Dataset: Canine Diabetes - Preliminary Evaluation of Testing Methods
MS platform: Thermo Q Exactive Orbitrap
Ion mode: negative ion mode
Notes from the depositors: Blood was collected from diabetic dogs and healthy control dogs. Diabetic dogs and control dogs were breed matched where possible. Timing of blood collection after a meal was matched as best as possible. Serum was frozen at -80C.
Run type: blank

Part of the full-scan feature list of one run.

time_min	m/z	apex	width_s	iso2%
16.74	196.9717	2.9e4	1	-
16.74	116.8952	1.2e5	6	-
16.74	168.0311	3.0e4	2	-
16.74	93.0282	2.9e4	1	-
16.74	90.9804	2.9e4	3	-
16.74	179.9025	2.2e4	2	-
16.75	896.5621	4.6e4	20	-
16.75	185.9159	7.1e4	170	-
16.75	135.0677	5.6e4	1	-
16.75	96.0086	2.7e4	2	-
16.75	117.0606	2.4e4	1	-
16.75	330.8987	1.9e4	1	-
16.75	193.0730	1.9e4	1	-
16.76	208.8247	5.3e4	89	-
16.77	857.6030	3.4e4	29	-
16.77	902.5209	9.7e4	36	-
16.77	794.5345	2.5e4	2	-
16.77	846.5649	2.1e4	2	-
16.77	926.5207	6.6e4	160	-
16.78	286.8408	4.9e4	33	-
16.78	161.9136	2.6e4	3	-
16.78	102.9327	1.2e5	10	-
16.78	109.0041	2.4e4	4	-
16.78	142.9819	2.1e4	4	-
16.78	175.0624	4.1e4	1	-
16.78	150.0671	4.0e4	1	-
16.78	141.0669	3.8e4	21	-
16.78	135.0676	3.8e4	1	-
16.78	160.0628	3.3e4	1	-
16.78	150.9977	2.6e4	4	-
16.78	162.0672	2.5e4	2	-
16.78	142.8966	2.0e4	2	-
16.78	198.0783	2.0e4	2	-
16.78	354.8284	1.9e4	3	-
16.79	905.5360	1.9e4	2	-
16.79	775.5978	2.3e4	2	-
16.79	922.5785	4.3e4	56	-
16.79	284.8413	2.0e4	2	-
16.79	152.9159	1.9e4	2	-
16.81	812.5811	3.5e4	11	-
16.81	254.8517	3.1e4	7	-
16.81	90.9805	3.0e4	3	-
16.81	121.9047	2.8e4	8	-
16.81	83.9300	2.1e4	2	-
16.81	137.8917	6.9e4	22	-
16.81	839.5997	3.5e4	4	-
16.81	747.5653	2.5e4	5	-
16.81	840.5811	4.1e4	16	-
16.81	210.8209	3.7e4	16	-
16.81	264.8589	3.0e4	16	-
16.81	129.0558	2.2e4	4	-
16.82	900.5058	7.1e4	26	-
16.82	155.8656	4.7e4	22	-
16.82	180.8995	2.4e4	6	-
16.82	138.8601	4.9e4	16	-
16.82	318.7787	2.7e4	11	-
16.83	116.9621	1.1e5	4	-
16.83	148.9387	6.7e4	25	-
16.83	762.5077	2.2e4	3	-
16.84	197.9629	2.4e4	5	-
16.84	100.9046	1.9e4	2	-
16.84	102.9376	2.9e4	13	-
16.84	816.5778	3.7e4	26	-
16.84	818.5456	3.2e4	11	-
16.84	200.8588	2.4e4	2	-
16.84	173.1182	1.9e4	3	-
16.85	881.6089	3.1e4	2	-
16.86	169.8340	1.1e5	19	-
16.86	252.9031	6.3e4	35	-
16.86	876.4982	3.3e4	20	-
16.86	121.9440	2.0e4	3	-
16.86	187.0977	2.0e4	1	-
16.86	193.9322	3.3e4	14	-
16.86	166.8352	2.4e4	2	-
16.87	257.8452	5.4e4	115	-
16.87	170.9442	2.7e4	7	-
16.87	845.5663	2.5e4	3	-
16.87	90.9808	2.9e4	3	-
16.87	131.0712	2.1e4	6	-
16.87	137.9668	3.1e4	2	-
16.87	311.1683	2.2e4	1	-
16.88	332.8462	2.2e4	8	-
16.88	112.9986	9.1e4	15	-
16.88	121.9997	8.8e4	89	-
16.88	181.0518	3.2e4	2	-
16.88	134.0472	2.9e4	2	-
16.88	118.0297	2.4e4	2	-
16.88	342.8544	2.1e4	4	-
16.88	132.0317	2.0e4	2	-
16.88	163.0624	5.9e4	2	-
16.88	148.0515	4.1e4	2	-
16.88	172.8708	3.4e4	16	-
16.88	164.0465	2.9e4	2	-
16.88	119.9241	2.7e4	11	-
16.88	127.0513	2.5e4	1	-
16.88	141.0205	2.2e4	4	-
16.88	163.9312	1.9e4	4	-
16.88	148.0628	1.9e4	4	-
16.89	93.0074	8.1e4	19	-
16.89	805.5765	7.3e4	38	-
